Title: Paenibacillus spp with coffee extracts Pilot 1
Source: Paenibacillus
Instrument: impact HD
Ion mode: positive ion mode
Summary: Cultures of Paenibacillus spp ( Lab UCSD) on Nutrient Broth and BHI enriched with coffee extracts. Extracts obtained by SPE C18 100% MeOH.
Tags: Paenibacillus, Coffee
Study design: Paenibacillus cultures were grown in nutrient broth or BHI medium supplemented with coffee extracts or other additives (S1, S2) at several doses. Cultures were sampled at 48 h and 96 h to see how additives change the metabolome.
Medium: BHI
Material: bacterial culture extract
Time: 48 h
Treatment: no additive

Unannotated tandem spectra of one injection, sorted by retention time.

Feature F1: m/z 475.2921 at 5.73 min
strong (>30%): 251.0296 307.0953 363.1613
medium (5-30%): 252.0327 308.0968 364.1656
weak (<5%): 110.0343 128.9241 158.0334 172.9546 184.8630 186.9700 223.1354 229.1385 231.1019 253.0358 269.0407 325.1110 365.1659 419.2267

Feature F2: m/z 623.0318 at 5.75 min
strong (>30%): 477.9846 540.0040 623.0316
medium (5-30%): 289.9300 290.9127 331.9420 351.9499 393.9619 413.9696 415.9658 455.9800 457.9758 475.9891 541.0058 558.0150
weak (<5%): 125.9619 287.9323 311.9335 329.9474 352.9334 395.9575 478.9868

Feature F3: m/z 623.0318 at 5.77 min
strong (>30%): 477.9849 540.0026 558.0154 623.0325
medium (5-30%): 125.9607 269.9218 287.9315 289.9283 290.9149 311.9355 331.9417 351.9495 353.9443 373.9550 393.9624 395.9590 413.9696 415.9643 455.9807 457.9771 475.9891 541.0063

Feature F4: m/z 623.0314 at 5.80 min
strong (>30%): 477.9848 540.0046 558.0157 623.0309
medium (5-30%): 125.9606 287.9332 289.9293 290.9144 291.9251 329.9458 331.9420 333.9382 351.9491 353.9473 373.9536 393.9617 413.9706 415.9650 455.9825 457.9768 475.9900 541.0059

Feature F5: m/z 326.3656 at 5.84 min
strong (>30%): 186.1985 326.3664
medium (5-30%): 184.1859
weak (<5%): 70.0256 86.0604 104.9616 176.0436 184.8663 227.0808 238.0938

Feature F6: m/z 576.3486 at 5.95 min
strong (>30%): 110.0383 183.1254 211.1228 223.1355 251.1329
medium (5-30%): 70.0242 116.0387 178.1109 184.1283 206.1036 212.1299 224.1400 229.1348 252.1352 326.1946 462.2743 576.3425
weak (<5%): 138.0377 234.1036 327.1974 345.2381 461.2845

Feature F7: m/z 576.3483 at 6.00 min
strong (>30%): 110.0388 183.1265 211.1234 223.1355 251.1325
medium (5-30%): 116.0382 138.0384 178.1089 184.1274 224.1379 229.1362 252.1360 326.1942 461.2827
weak (<5%): 70.0257 206.1082 212.1265 214.9465 234.1014 348.1952 439.2817 576.3450

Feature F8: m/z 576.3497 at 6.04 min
strong (>30%): 183.1246 211.1228 223.1351 251.1316
medium (5-30%): 110.0380 116.0395 138.0367 178.1087 184.1275 206.1073 212.1295 224.1376 229.1358 252.1334 326.1955 327.1968 461.2748 576.3555
weak (<5%): 70.0255 114.0619 230.1421 324.2081

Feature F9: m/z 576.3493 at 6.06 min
strong (>30%): 110.0385 178.1086 183.1247 211.1236 223.1354 251.1319
medium (5-30%): 70.0271 116.0387 138.0372 184.1284 206.1056 212.1252 224.1385 229.1359 252.1341 326.1931 439.2869 461.2876 573.5297 576.3556
weak (<5%): 111.0423 250.1015

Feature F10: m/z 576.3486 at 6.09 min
strong (>30%): 110.0393 183.1244 211.1232 223.1348 251.1315
medium (5-30%): 86.0609 116.0398 138.0369 166.0341 178.1083 184.1277 206.1070 212.1302 224.1400 229.1345 252.1367 324.2090 326.1953 433.2832 461.2803 576.3523
weak (<5%): 70.0264

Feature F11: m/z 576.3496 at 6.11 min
strong (>30%): 110.0391 178.1096 183.1253 211.1237 223.1351 251.1324
medium (5-30%): 70.0265 116.0373 138.0359 184.1273 206.1065 212.1272 224.1414 229.1371 252.1365 326.1948 327.2001 433.2824 439.2838 461.2807 462.2871 576.3508

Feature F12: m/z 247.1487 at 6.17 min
strong (>30%): 124.0562
medium (5-30%): 83.0275 86.0595 120.0495 148.0605 154.0453

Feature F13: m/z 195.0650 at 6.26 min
strong (>30%): 110.0384 138.0372
medium (5-30%): 83.0237 123.0120 154.0442 195.0638
weak (<5%): 69.0035 70.0221 81.0066 109.0077 111.0422 139.0408

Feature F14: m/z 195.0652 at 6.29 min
strong (>30%): 138.0371 195.0649
medium (5-30%): 83.0226 110.0386 123.0137
weak (<5%): 98.0269 109.0092 139.0401 154.0477

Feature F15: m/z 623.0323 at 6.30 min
strong (>30%): 477.9845 540.0035 558.0150 623.0315
medium (5-30%): 289.9283 290.9137 291.9255 331.9406 349.9552 351.9527 353.9454 373.9556 393.9624 395.9580 413.9688 415.9631 455.9829 457.9756 475.9897 541.0059
weak (<5%): 125.9607 329.9454

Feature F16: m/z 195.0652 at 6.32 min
strong (>30%): 138.0373 195.0648
medium (5-30%): 83.0235 98.0246 110.0375 123.0117
weak (<5%): 109.0068 111.0250 139.0413 154.0472 179.1121

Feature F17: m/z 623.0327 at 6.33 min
strong (>30%): 477.9850 540.0032 558.0148 623.0317
medium (5-30%): 289.9254 331.9436 333.9347 351.9497 353.9453 393.9633 413.9688 415.9648 455.9807 457.9791 475.9893 541.0040
weak (<5%): 125.9606 269.9183 290.9131 373.9534 391.9633 395.9594

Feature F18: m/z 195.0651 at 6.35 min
strong (>30%): 138.0374
medium (5-30%): 110.0380 123.0117 154.0477 195.0645
weak (<5%): 69.0049 83.0236 98.0237 109.0060 139.0397 151.0936

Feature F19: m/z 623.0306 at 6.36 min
strong (>30%): 477.9846 540.0024 623.0317
medium (5-30%): 287.9318 289.9279 290.9105 331.9419 351.9480 353.9455 393.9654 413.9691 415.9662 455.9832 457.9751 475.9877 541.0035 558.0148
weak (<5%): 125.9612 269.9199 291.9219 329.9439 478.9819

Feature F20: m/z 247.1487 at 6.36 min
strong (>30%): 124.0564
medium (5-30%): 83.0212 107.0276 120.0473 125.0592 148.0575 149.0604 154.0472 165.0879

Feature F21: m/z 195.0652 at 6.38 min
strong (>30%): 138.0370
medium (5-30%): 83.0230 98.0260 110.0386 123.0120 154.0459 195.0639
weak (<5%): 70.0246 109.0064 124.0782 139.0390 169.1057

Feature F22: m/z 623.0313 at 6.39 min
strong (>30%): 477.9839 540.0023 558.0162 623.0319
medium (5-30%): 269.9207 287.9337 289.9287 331.9408 351.9489 373.9539 393.9606 413.9701 415.9669 455.9816 457.9778 475.9904 541.0040
weak (<5%): 291.9244 329.9458 333.9361 353.9434 478.9855

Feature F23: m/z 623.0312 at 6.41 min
strong (>30%): 477.9850 540.0039 558.0148 623.0302
medium (5-30%): 269.9197 289.9284 331.9432 333.9397 351.9499 373.9546 393.9615 413.9670 415.9644 455.9812 457.9773 475.9876 478.9888 541.0042
weak (<5%): 125.9625 290.9151 329.9467 391.9615

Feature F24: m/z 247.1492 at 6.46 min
strong (>30%): 124.0564
medium (5-30%): 83.0212 148.0611 165.0898
weak (<5%): 120.0497 184.8660 189.0898

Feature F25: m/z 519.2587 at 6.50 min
strong (>30%): 519.2571
medium (5-30%): 123.0850 184.8630 446.3884 517.3227
weak (<5%): 172.9540 176.0424 186.9729 218.0577 228.9636 444.3841 447.3909 517.3846 517.4667

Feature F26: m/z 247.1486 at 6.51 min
strong (>30%): 124.0564
medium (5-30%): 98.0239 107.0270 120.0507 125.0607 148.0590 165.0875

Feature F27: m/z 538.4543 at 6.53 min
strong (>30%): 280.2849 336.3506 425.3675
medium (5-30%): 123.0863 186.9687 268.2848 281.2863 282.2621 283.2502 322.3316 337.3535 379.3602 393.3755 394.3790 421.3698 426.3678 427.3735 439.3791 538.4550
weak (<5%): 284.2770 338.3577 380.3642

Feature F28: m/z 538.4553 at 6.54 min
strong (>30%): 280.2842 336.3504 425.3677 426.3720
medium (5-30%): 268.2825 281.2863 282.2657 337.3568 379.3565 380.3621 393.3752 421.3708 538.4573
weak (<5%): 104.9604 184.8653 240.9466 256.2449 284.2838 311.2867 322.3366 394.3759 497.2773

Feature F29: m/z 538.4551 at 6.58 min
strong (>30%): 280.2859 336.3521 393.3748 425.3676 426.3725
medium (5-30%): 256.2462 268.2830 281.2878 282.2634 283.2472 284.2756 311.2845 322.3348 329.2308 337.3515 379.3557 380.3667 394.3839 427.3781 497.2755 538.4523
weak (<5%): 519.3578

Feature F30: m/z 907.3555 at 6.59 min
strong (>30%): 907.3555
weak (<5%): 515.1931

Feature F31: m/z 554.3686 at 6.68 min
strong (>30%): 554.3690
medium (5-30%): 245.0945 439.3790 551.6296 552.6344
weak (<5%): 184.8642 200.1187 200.9324 214.9453 229.1360 254.9648 294.3015 326.1957 336.3510 360.1794 393.3742 413.2631 440.3878 550.6279 551.5300 552.2740 552.4697

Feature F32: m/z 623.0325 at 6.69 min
strong (>30%): 477.9865 540.0037 558.0121 623.0317
medium (5-30%): 289.9279 290.9147 329.9449 331.9401 333.9394 351.9502 353.9447 393.9620 413.9690 415.9638 455.9822 457.9760 475.9892 478.9771 541.0056 620.4103 620.9099 621.4106

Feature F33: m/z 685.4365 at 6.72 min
strong (>30%): 685.4376
weak (<5%): 104.9585 120.9348 163.9830 176.0375 184.8658 215.1174 216.8991 228.9629 230.0936 243.1169 254.9624 356.2062 401.1943 513.2568 519.2579 523.4745 545.4492 546.4582 683.4501

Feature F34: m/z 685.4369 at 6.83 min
strong (>30%): 685.4370
weak (<5%): 128.9230 158.9361 163.9812 172.9589 184.8662 186.9752 211.1225 214.9496 228.9601 230.0972 243.1157 356.2118 421.1266 439.1361 519.2637 523.4631 545.4559 683.4315

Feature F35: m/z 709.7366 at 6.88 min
strong (>30%): 707.1687 708.1705 709.7344
medium (5-30%): 428.2120 537.4857 706.3828
weak (<5%): 228.9666 240.9515 254.9609 380.2368 409.2521 438.2775 438.7870 467.3040 487.3251 538.4875 551.3194 551.3590 663.4517 699.9750 707.3533 707.4756

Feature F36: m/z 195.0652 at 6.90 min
strong (>30%): 138.0372
medium (5-30%): 98.0253 110.0375 123.0112 195.0652
weak (<5%): 83.0228 109.0058 151.0700 154.0461

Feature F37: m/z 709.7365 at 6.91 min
strong (>30%): 707.1702 708.1710 709.7351
medium (5-30%): 537.4915
weak (<5%): 228.9676 240.9489 254.9628 389.2451 409.2602 428.2047 438.2829 438.7786 467.3060 467.8040 496.8310 525.3441 551.3320 583.3882 607.3828 612.4115 707.4687 707.5231

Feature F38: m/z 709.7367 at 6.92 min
strong (>30%): 707.1707 708.1693 709.7375
weak (<5%): 176.0397 184.8666 214.9444 228.9660 380.2318 409.2582 428.2055 438.2793 467.3004 473.9800 496.3203 537.4912 551.3326 554.3675 554.8727 583.8983 663.4638 707.3723 707.4797

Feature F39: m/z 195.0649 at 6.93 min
strong (>30%): 138.0366
medium (5-30%): 83.0217 109.0054 110.0374 123.0122 195.0638
weak (<5%): 69.0050 70.0250 98.0252 139.0388 154.0493 178.0988

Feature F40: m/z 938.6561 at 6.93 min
strong (>30%): 938.6547
medium (5-30%): 438.2801 438.7838 467.8020
weak (<5%): 106.9302 244.1503 254.9642 380.2370 467.3008 496.3193 496.8204 525.3505 554.3688 583.3885 583.8925 611.3945 612.9130 699.4893 700.4904 728.4976 753.4603 911.6301

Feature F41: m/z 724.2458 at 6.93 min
strong (>30%): 685.4371 686.4385 709.7365 709.9872 724.2419
medium (5-30%): 687.4464 709.4825 710.2381 710.4866 710.7307 720.7416 720.9924 721.2424 721.4904
weak (<5%): 228.9623 254.9687 409.2539 467.3012 519.2569 525.8503 584.3995 721.3734

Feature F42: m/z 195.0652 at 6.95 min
strong (>30%): 138.0373 195.0653
medium (5-30%): 110.0383 123.0123 139.0373
weak (<5%): 81.0072 83.0239 154.0487

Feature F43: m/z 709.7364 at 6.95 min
strong (>30%): 709.7368
medium (5-30%): 707.1716 708.1750
weak (<5%): 186.1044 214.9447 216.9024 268.9818 380.2360 409.2579 409.7671 428.2081 467.3014 496.3369 525.3425 526.3352 554.8771 612.4186 641.4393 641.9415 663.4526 695.4650 706.4807

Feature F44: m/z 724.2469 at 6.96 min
strong (>30%): 685.4381 686.4418 709.7371 724.2462
medium (5-30%): 687.4403 709.4848 709.9872 710.2380 710.4900 720.7480 720.9922 721.2395
weak (<5%): 172.9547 438.2823 496.3216 519.2601 551.5056 583.8905 710.7417 720.4992 721.4896 721.6838

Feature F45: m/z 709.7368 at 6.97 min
strong (>30%): 709.7351
weak (<5%): 117.0608 186.9711 389.2394 409.2592 438.3005 438.7782 467.3072 495.2566 496.3308 496.8239 525.3445 537.4875 551.3253 554.3693 612.4257 641.4286 663.4415 679.4569 707.1639 707.3733 708.1761

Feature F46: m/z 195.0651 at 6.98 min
strong (>30%): 110.0383 138.0371
medium (5-30%): 123.0102 154.0440 195.0641
weak (<5%): 83.0230

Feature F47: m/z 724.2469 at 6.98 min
strong (>30%): 685.4379 686.4396 709.4852 709.7367 709.9866 724.2464
medium (5-30%): 687.4381 710.2378 710.4874 710.7405 720.7477 721.0029 721.2476
weak (<5%): 214.9433 254.9621 435.2793 587.5412 612.4116 721.4937 721.6819 721.7429 722.4756

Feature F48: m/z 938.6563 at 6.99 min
strong (>30%): 938.6537
medium (5-30%): 525.3481
weak (<5%): 175.1089 214.9482 273.1713 313.1836 438.2855 467.8083 496.3205 496.8255 526.3430 554.3743 583.3865 612.9131 621.4152 699.9792 724.5323 758.0246 844.6013 853.6152 921.8734

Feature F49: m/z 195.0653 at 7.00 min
strong (>30%): 138.0366 195.0660
medium (5-30%): 83.0216 109.0067 110.0381 123.0115
weak (<5%): 98.0261 139.0404 151.0694 154.0455

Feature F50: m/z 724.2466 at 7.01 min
strong (>30%): 685.4370 686.4394 709.7358 709.9868 724.2473
medium (5-30%): 519.2579 687.4476 709.4829 710.2365 710.4907 720.7415 720.9938 721.2395 721.4938 722.4756
weak (<5%): 172.9528 244.9400 409.2541 435.2758 710.7458 720.5054 721.3690

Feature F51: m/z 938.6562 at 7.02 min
strong (>30%): 938.6543
medium (5-30%): 467.3000 496.3242
weak (<5%): 99.0462 175.1058 186.9684 342.2108 409.2577 438.2788 438.7775 467.8051 519.2637 525.3460 525.8506 554.3660 554.8706 612.4119 642.4449 670.9427 679.4615 787.0517 911.6558

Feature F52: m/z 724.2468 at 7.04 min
strong (>30%): 685.4359 686.4423 709.7363 709.9855 724.2471
medium (5-30%): 687.4521 709.4811 710.2405 710.4868 720.7431 720.9893 721.2446
weak (<5%): 104.9604 176.0425 228.9699 496.3267 519.2566 587.5459 612.4133 720.4975 721.5013 721.6859

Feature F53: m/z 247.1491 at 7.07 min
strong (>30%): 124.0555
medium (5-30%): 83.0236 125.0582 148.0589 165.0877
weak (<5%): 80.9090 107.0265

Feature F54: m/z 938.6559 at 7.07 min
strong (>30%): 938.6572
weak (<5%): 157.0766 186.0976 214.9437 380.2394 389.2416 438.2793 468.3059 496.3247 496.8215 524.3505 525.3440 554.3689 554.8669 583.3925 583.8946 612.9135 670.4512 728.9933 853.5938 911.6278 935.6337

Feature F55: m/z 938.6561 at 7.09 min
strong (>30%): 938.6522
medium (5-30%): 438.2789
weak (<5%): 115.0406 157.0902 233.1597 380.2329 409.7617 438.7844 447.2836 467.3014 495.3102 496.3211 497.3201 525.3461 554.8760 583.3846 612.4079 670.4610 670.9650 699.4762 728.4976 923.3572

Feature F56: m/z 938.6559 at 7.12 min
strong (>30%): 938.6550
weak (<5%): 115.0446 175.1111 240.9472 380.2395 389.2428 409.2620 438.2823 458.3001 467.2996 496.3192 554.3694 554.8666 583.3981 584.3871 612.4126 641.4347 670.4558 679.4548 699.9875 853.5959 895.8606

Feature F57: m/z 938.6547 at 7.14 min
strong (>30%): 938.6566
medium (5-30%): 583.3932
weak (<5%): 175.1063 351.2052 438.2815 467.2996 467.8022 496.3266 496.8205 525.3470 525.8487 554.3593 555.8727 641.4380 670.4518 670.9631 724.2608 728.5096 787.0523 816.0818 852.3365 901.0986

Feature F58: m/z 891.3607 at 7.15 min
strong (>30%): 891.3608
weak (<5%): 186.9674 217.1197 228.9671 229.1331 383.2122 415.1369 416.1410 499.1922 500.2001 889.4829

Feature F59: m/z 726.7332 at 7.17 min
strong (>30%): 685.4366 686.4402 709.4845 709.7354 709.9863 723.9951 724.2472 724.4977 724.7493
medium (5-30%): 687.4448 710.2394 710.4923 723.7379 725.0000
weak (<5%): 214.9468 519.2654 587.5474 710.7341 723.4889 724.8868

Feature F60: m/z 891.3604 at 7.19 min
strong (>30%): 891.3599
medium (5-30%): 415.1373
weak (<5%): 158.9385 229.1274 240.9515 268.9824 383.2115 416.1401 417.1451 499.1953 753.4907 786.5645 822.5475 852.3209 889.1071 889.5731 889.6365

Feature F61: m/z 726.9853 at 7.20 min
strong (>30%): 685.4372 686.4409 709.4841 709.7348 709.9872 723.9974 724.2462 724.4979 724.7477
medium (5-30%): 687.4431 710.2390 710.4882 710.7419 723.4918 723.7432 724.9990 725.2534
weak (<5%): 194.9803 519.2581 587.5478 588.5482 724.8811

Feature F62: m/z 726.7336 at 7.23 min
strong (>30%): 685.4385 686.4412 709.7380 709.9871 723.9957 724.2463 724.4984 724.7470
medium (5-30%): 587.5469 687.4379 709.4861 710.2385 710.4889 723.7408 725.0020
weak (<5%): 519.2614 710.7362 710.9849 723.4971

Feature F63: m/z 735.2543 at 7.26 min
strong (>30%): 723.9984 735.2557
medium (5-30%): 176.0379 194.9792 214.9467 228.9613 240.9468 254.9643 519.2609 520.2657 587.5512 588.5527 612.4225 691.5166 720.7457 720.9995 721.2446 724.2456 724.4999 724.7489 732.0043 733.4941
